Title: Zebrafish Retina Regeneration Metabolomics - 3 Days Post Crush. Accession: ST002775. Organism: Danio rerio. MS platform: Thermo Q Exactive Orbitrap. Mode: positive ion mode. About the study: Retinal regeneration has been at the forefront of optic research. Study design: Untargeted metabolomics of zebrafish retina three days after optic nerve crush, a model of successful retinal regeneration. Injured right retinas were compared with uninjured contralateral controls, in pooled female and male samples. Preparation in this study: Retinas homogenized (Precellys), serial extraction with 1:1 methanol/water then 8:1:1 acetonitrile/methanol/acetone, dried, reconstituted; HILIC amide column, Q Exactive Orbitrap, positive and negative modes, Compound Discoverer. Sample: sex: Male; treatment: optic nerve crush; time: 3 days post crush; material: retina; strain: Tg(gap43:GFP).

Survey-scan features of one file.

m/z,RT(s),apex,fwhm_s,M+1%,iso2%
173.107,51,2.2e7,6,11,-
144.048,52,2.1e8,4,-,-
188.074,52,2.3e7,4,3,5
105.037,52,1.1e7,6,-,-
139.058,52,6.2e6,4,-,-
114.092,53,2.0e7,8,-,-
149.071,54,7.4e6,4,10,-
235.117,54,4.5e6,3,-,-
291.134,54,3.1e6,4,-,-
180.065,55,5.3e7,4,10,-
124.087,55,4.1e6,4,7,-
231.127,56,1.2e7,7,5,-
170.117,56,1.0e7,5,-,-
100.076,56,6.6e6,8,5,-
172.106,56,3.3e6,3,-,-
122.097,57,7.6e7,5,8,-
84.081,57,5.9e6,6,-,-
133.076,57,5.3e6,4,-,-
299.149,57,3.5e6,4,-,-
135.080,57,3.3e6,3,-,-
239.149,58,6.3e7,4,10,-
195.123,58,5.8e7,4,-,-
300.201,58,3.0e7,3,13,-
283.175,58,2.3e7,3,13,-
130.159,58,1.6e7,34,8,-
256.175,58,1.3e7,3,11,-
123.053,58,1.1e7,4,-,-
430.243,58,1.0e7,3,22,-
136.112,58,7.5e6,6,-,-
298.097,58,7.0e6,3,15,-
150.128,58,6.7e6,6,12,-
123.058,58,6.0e6,3,-,-
182.081,58,4.7e6,4,-,-
164.143,58,4.7e6,6,13,-
133.086,58,4.1e6,3,-,-
89.060,58,3.7e6,4,-,-
151.096,59,1.8e7,4,-,-
344.228,59,1.5e7,4,-,-
134.079,59,1.3e7,4,-,-
84.081,59,7.8e6,3,-,-
100.076,59,6.2e6,3,-,-
217.107,59,6.1e6,5,-,-
878.569,59,5.7e6,4,53,19
144.982,59,4.3e6,6,-,-
250.093,60,8.6e6,4,-,-
388.254,60,4.4e6,4,-,-
367.165,60,3.8e6,4,23,-
79.022,62,2.8e9,5,0,5
79.022,63,2.7e9,5,0,5
157.035,63,1.1e8,5,5,9
80.025,63,6.1e7,5,9,4
80.021,63,2.2e7,5,3,11
79.022,67,1.7e9,5,2,-
79.022,68,1.7e9,4,2,-
114.092,70,6.5e6,8,-,-
79.022,71,1.4e9,4,-,-
79.022,73,1.4e9,7,-,-
287.150,74,3.4e8,31,16,1
123.055,74,1.9e7,9,-,-
288.147,74,4.5e6,30,12,5
79.022,76,1.0e9,4,-,-
123.055,77,1.9e7,23,-,-
79.022,78,9.5e8,4,-,-
79.022,80,8.1e8,4,-,-
122.097,80,1.2e7,10,-,-
79.022,81,7.8e8,3,-,-
79.022,83,7.8e8,4,-,-
79.022,85,7.2e8,6,-,-
81.018,85,3.3e7,6,-,-
122.097,86,2.1e7,6,-,-
114.092,88,6.9e6,16,-,-
122.097,91,2.5e7,5,-,-
166.086,92,7.3e6,13,-,-
79.022,95,3.9e8,4,3,6
122.097,95,3.0e7,9,-,-
150.055,95,6.1e6,27,10,2
168.065,96,9.0e6,28,9,1
79.022,98,4.0e8,4,-,-
217.107,99,4.4e6,10,-,-
79.022,101,3.2e8,4,-,-
114.092,101,7.5e6,14,-,-
79.022,103,3.5e8,7,-,-
122.097,103,3.1e7,5,-,-
217.107,108,4.8e6,7,-,-
79.022,110,2.7e8,6,-,-
215.070,112,5.6e6,4,9,-
122.097,113,3.7e7,4,0,-
114.092,114,8.1e6,14,-,-
79.022,115,2.4e8,7,-,-
136.062,116,8.5e6,3,-,-
215.070,116,8.4e6,5,6,1
193.088,117,6.4e6,13,6,1
210.114,117,6.0e6,13,7,2
123.055,118,9.8e6,13,-,-
122.097,119,3.8e7,8,-,-
217.107,120,5.3e6,18,-,-
79.022,121,2.2e8,4,-,-
122.097,123,3.7e7,18,-,-
114.092,123,8.2e6,10,-,-
136.062,124,4.9e7,8,-,-
79.022,127,2.0e8,7,-,-
79.022,130,1.6e8,4,-,-
79.022,131,1.5e8,4,-,-
79.022,133,1.4e8,8,-,-
114.092,135,8.1e6,6,-,-
79.022,136,1.1e8,4,-,-
136.062,136,6.4e7,4,-,-
146.118,136,5.2e6,26,8,-
136.062,138,6.5e7,7,-,-
316.212,138,7.9e6,36,18,-
217.107,138,5.5e6,7,-,-
130.159,139,5.5e6,10,-,-
220.118,142,6.0e7,20,10,1
242.100,142,9.7e6,21,10,1
136.062,145,6.9e7,8,-,-
114.092,146,8.9e6,19,-,-
122.097,150,3.7e7,6,-,-
248.222,150,5.9e6,20,14,1
295.122,150,4.0e6,19,14,5
144.982,151,5.3e6,68,5,47
137.046,152,2.2e7,3,-,-
137.065,152,4.1e6,37,-,-
137.046,157,9.2e7,5,-,-
136.062,157,8.4e7,13,5,-
122.097,157,5.6e7,9,-,-
217.107,158,6.3e6,26,-,-
135.102,158,3.7e6,103,-,-
136.062,159,8.1e7,6,5,-
272.100,159,3.5e6,12,12,-
108.081,160,4.9e6,98,-,-
150.128,160,3.8e6,24,-,-
312.111,162,3.8e6,30,12,-
159.028,163,1.5e7,9,-,-
122.097,164,5.7e7,4,-,-
137.046,165,2.4e8,8,-,-
159.028,168,1.9e7,5,-,-
122.097,169,6.2e7,7,-,-
268.104,171,2.0e8,25,11,1
269.101,171,3.4e6,25,9,5
174.091,171,3.3e6,12,11,-
404.142,172,9.6e6,19,17,2
159.028,174,2.3e7,6,-,-
150.128,174,4.8e6,19,-,-
137.046,175,4.4e8,14,0,-
102.128,177,5.9e6,3,-,-
164.143,177,3.1e6,58,12,-
137.043,178,3.7e6,10,-,-
102.128,180,6.0e7,4,-,-
130.159,180,1.0e7,51,9,-
136.112,180,7.2e6,49,9,-
84.081,180,5.6e6,22,-,-
137.046,181,4.5e8,9,5,-
122.097,181,7.0e7,5,9,-
114.092,181,8.0e6,14,-,-
138.043,181,6.6e6,22,6,-
248.222,181,4.1e6,10,15,-
159.028,182,3.1e7,13,6,-
273.084,182,1.5e7,15,11,-
295.066,182,9.4e6,20,11,-
102.128,183,1.5e8,5,0,-
74.097,183,3.2e6,89,-,-
135.102,184,3.2e6,164,-,-
102.128,186,2.8e8,5,0,-
146.117,186,2.1e7,5,-,-
166.072,186,2.0e7,5,-,-
102.128,187,3.3e8,4,0,-
102.128,188,3.7e8,6,9,-
74.097,188,4.2e6,4,-,-
142.123,188,3.4e6,19,11,-
144.982,189,3.9e6,31,-,-
137.046,190,1.4e8,6,-,-
122.097,190,6.2e7,4,-,-
74.097,191,4.7e6,6,-,-
122.097,192,5.7e7,8,-,-
84.081,192,6.9e6,14,-,-
146.117,193,3.9e7,9,7,1
102.128,194,6.0e8,4,0,-
103.131,194,4.0e7,8,0,-
151.075,194,2.5e7,5,-,-
166.072,195,5.9e7,7,-,-
102.128,197,5.3e8,5,-,-
84.081,197,7.5e6,49,-,-
166.072,198,6.7e7,3,-,-
122.097,198,4.9e7,5,-,-
151.075,198,4.5e7,3,10,-
168.102,198,2.6e7,7,0,-
304.140,198,6.6e6,12,15,-
120.066,201,9.4e6,9,-,-
114.066,201,3.6e6,4,-,-
151.075,202,4.8e7,3,9,-
878.569,202,5.4e6,4,57,17
167.076,203,4.7e6,16,3,-
153.041,203,3.7e6,4,6,-
115.070,204,1.4e7,3,-,-
279.131,204,6.1e6,5,9,-
116.107,205,1.5e7,9,7,-
259.119,205,5.9e6,7,15,-
227.125,206,8.9e7,4,-,-
115.063,206,9.9e6,4,-,-
114.066,207,9.2e8,3,-,-
114.066,208,1.1e9,4,5,-
120.056,208,4.6e6,7,8,-
74.097,209,4.1e6,12,10,-
114.066,210,1.2e9,3,3,-
227.125,210,1.3e8,5,8,-
115.063,210,1.2e7,5,5,-
136.048,210,1.2e7,9,5,-
249.107,210,4.9e6,6,7,-
172.119,210,3.9e6,10,5,-
114.066,211,1.1e9,4,4,-
151.075,211,3.4e7,10,-,-
114.066,212,9.3e8,5,4,-
168.102,213,2.5e7,4,-,-
151.075,216,7.0e7,6,9,1
122.097,216,3.1e7,6,-,-
120.066,217,1.1e7,9,5,-
114.092,218,7.2e6,9,-,-
158.154,218,4.0e6,8,9,-
167.093,219,3.4e6,7,8,-
295.122,222,8.4e7,9,19,6
122.097,224,2.5e7,4,-,-
217.107,224,5.7e6,15,-,-
279.170,224,3.4e6,9,18,-
118.123,225,6.5e6,4,7,-
302.196,225,4.0e6,8,15,-
126.066,226,3.1e6,9,5,-
122.097,227,2.3e7,4,-,-
120.066,227,1.1e7,25,-,-
160.133,227,5.7e6,7,8,-
160.076,228,8.4e6,5,11,2
377.145,229,9.1e6,7,18,2
217.107,230,5.1e6,4,-,-
137.046,230,4.5e6,16,-,-
122.097,231,2.2e7,14,-,-
112.051,231,6.1e6,4,-,-
260.185,232,3.1e6,7,15,-
568.339,233,3.6e7,6,32,6
590.321,233,3.3e6,6,32,5
300.198,233,3.0e6,12,36,-
137.046,234,3.7e7,5,-,-
164.093,235,9.3e7,4,0,-
112.051,235,1.3e7,4,5,1
194.165,235,3.1e6,7,11,-
202.180,236,7.7e7,5,11,1
217.107,236,5.4e6,7,-,-
165.096,237,8.3e6,6,4,-
522.355,237,5.1e6,7,29,5
214.134,237,3.9e6,5,-,-
542.324,237,3.4e6,7,33,-
291.070,238,1.5e7,15,12,1
152.057,238,9.4e6,3,-,-
559.150,240,1.0e7,10,20,4
496.339,240,5.4e6,10,26,4
524.371,241,3.4e6,6,27,5
537.169,242,1.1e7,10,23,4
327.141,242,3.1e6,14,13,-
137.046,244,1.7e8,7,0,-
122.097,244,1.8e7,14,-,-
138.049,244,9.0e6,13,4,-
313.125,244,4.9e6,9,13,-
111.056,244,3.2e6,26,6,-
269.088,245,4.9e7,12,11,1
351.185,245,1.2e7,6,18,5
114.092,245,7.6e6,28,-,-
166.086,245,7.5e6,6,8,-
307.044,245,6.7e6,13,11,7
217.107,245,5.9e6,7,-,-
230.121,245,4.5e6,6,14,5
245.186,246,5.9e6,9,12,-
420.137,247,2.1e7,9,17,1
442.119,247,1.2e7,10,16,1
152.057,248,4.2e8,5,6,-
266.138,249,1.2e7,7,15,-
126.066,250,1.4e7,8,5,-
152.057,251,5.1e8,7,6,-
303.106,251,4.7e7,8,11,-
174.039,251,3.7e7,9,5,-
325.088,251,2.1e7,9,10,-
246.170,251,1.8e7,9,13,1
190.012,251,1.8e7,10,5,7
180.149,251,1.4e7,5,10,-
627.187,251,1.3e7,10,19,3
153.054,251,9.4e6,9,5,-
223.108,252,6.1e6,5,11,-
122.097,254,1.5e7,6,-,-
225.134,254,6.2e6,6,13,-
137.046,255,6.4e7,8,-,-
150.077,256,7.9e6,5,-,-
211.105,256,4.2e6,8,8,-
328.136,257,6.3e6,6,13,-
137.046,259,5.5e7,7,-,-
161.092,259,3.3e6,5,5,-
151.081,260,6.0e6,5,3,-
147.076,260,3.2e6,5,5,-
182.067,261,1.3e7,7,6,15
180.051,262,1.8e7,6,7,-
181.108,262,6.4e6,6,8,-
104.107,263,1.6e9,4,1,-
104.107,265,2.5e9,4,6,-
243.183,267,4.1e6,5,12,29
104.107,268,2.4e9,6,4,-
104.107,270,1.9e9,6,5,-
238.093,270,2.1e7,10,9,-
105.104,270,8.6e6,12,-,-
105.114,270,3.2e6,8,-,-
126.022,272,7.2e6,8,-,-
168.032,272,5.2e6,9,-,-
205.097,274,1.3e8,6,0,1
188.071,274,1.1e8,6,11,1
206.100,274,1.5e7,6,5,-
198.043,274,5.5e6,6,5,-
254.161,274,3.3e6,5,10,-
138.055,275,3.0e7,3,-,-
152.057,275,1.5e7,13,-,-
120.081,276,7.0e6,3,-,-
243.183,278,9.0e6,4,24,-
125.098,278,6.0e6,5,-,-
109.075,278,3.6e6,5,-,-
138.055,279,1.1e8,7,7,-
120.081,279,2.9e7,10,-,-
127.123,279,1.7e7,3,-,-
194.088,279,9.5e6,8,3,-
384.772,279,3.5e6,5,41,-
166.086,280,5.4e7,7,13,1
216.070,280,3.8e6,10,4,-
172.102,280,3.3e6,5,-,-
126.101,281,2.2e8,6,0,-
120.081,281,2.6e7,4,1,-
172.106,282,6.2e8,8,3,-
127.123,282,1.2e8,6,0,-
166.086,282,7.2e7,6,10,1
171.103,282,3.5e7,8,-,-
112.051,282,1.8e7,3,4,-
84.081,282,1.8e7,6,7,-
125.098,282,1.3e7,5,9,7
128.126,282,9.6e6,6,3,-
155.080,282,9.5e6,8,2,-
109.075,282,7.1e6,6,2,-
137.069,282,5.8e6,8,3,-
126.101,283,2.0e8,5,0,-
127.123,283,1.1e8,4,0,-
232.154,283,2.8e7,8,0,1
233.158,283,3.4e6,8,5,-
112.051,285,3.9e7,7,6,-
244.093,285,2.8e7,7,10,1
114.092,285,7.7e6,32,-,-
112.051,286,3.5e7,4,7,-
309.138,286,2.6e7,5,15,5
188.074,286,1.5e7,5,9,4
487.178,286,1.1e7,5,20,3
266.075,286,9.4e6,5,10,-
231.170,286,3.8e6,7,13,-
217.107,287,5.4e6,7,-,-
250.093,287,3.6e6,8,12,-
152.057,290,5.1e6,4,-,-
132.102,295,6.3e6,3,-,-
152.057,296,9.4e7,8,5,-
284.099,296,9.2e7,7,11,1
567.190,296,8.0e6,5,20,3
86.097,297,6.6e6,3,-,-
217.107,297,5.3e6,22,-,-
589.172,299,4.6e6,10,20,4
226.155,299,3.2e6,5,12,-
132.102,300,5.5e7,8,0,-
138.122,300,3.3e6,9,-,-
133.105,300,3.3e6,8,3,-
306.081,301,1.4e7,7,11,1
86.097,301,1.2e7,6,5,-
114.092,301,7.2e6,3,-,-
322.055,301,5.1e6,6,11,8
254.088,305,1.3e7,7,10,-
236.078,305,5.5e6,7,9,-
276.070,306,1.5e7,8,9,1
292.044,306,5.4e6,7,10,6
114.092,307,7.5e6,12,-,-
91.114,308,1.2e8,4,-,-
176.165,308,5.4e6,6,10,-
117.103,308,4.8e6,6,7,-
100.076,308,4.1e6,6,6,-
138.119,308,3.4e6,8,-,-
175.071,308,3.1e6,6,7,-
140.126,308,3.0e6,4,-,-
91.114,311,2.0e8,3,0,-
137.119,311,3.6e7,5,14,10
90.110,311,8.2e6,5,4,10
138.122,312,9.1e8,8,0,-
152.118,312,3.1e6,4,-,-
91.114,313,2.2e8,5,0,-
230.139,313,1.5e7,6,12,-
122.071,314,3.7e6,4,-,-
137.119,315,3.0e7,5,12,-
218.028,315,1.4e7,3,8,-
244.079,315,5.5e6,5,11,-
144.048,316,1.1e7,3,-,-
234.002,317,3.2e6,5,8,9
123.068,318,4.9e6,4,6,-
265.112,319,1.6e9,5,13,4
122.071,319,4.6e8,4,6,-
144.048,319,1.5e8,4,6,4
266.109,319,1.8e7,5,9,48
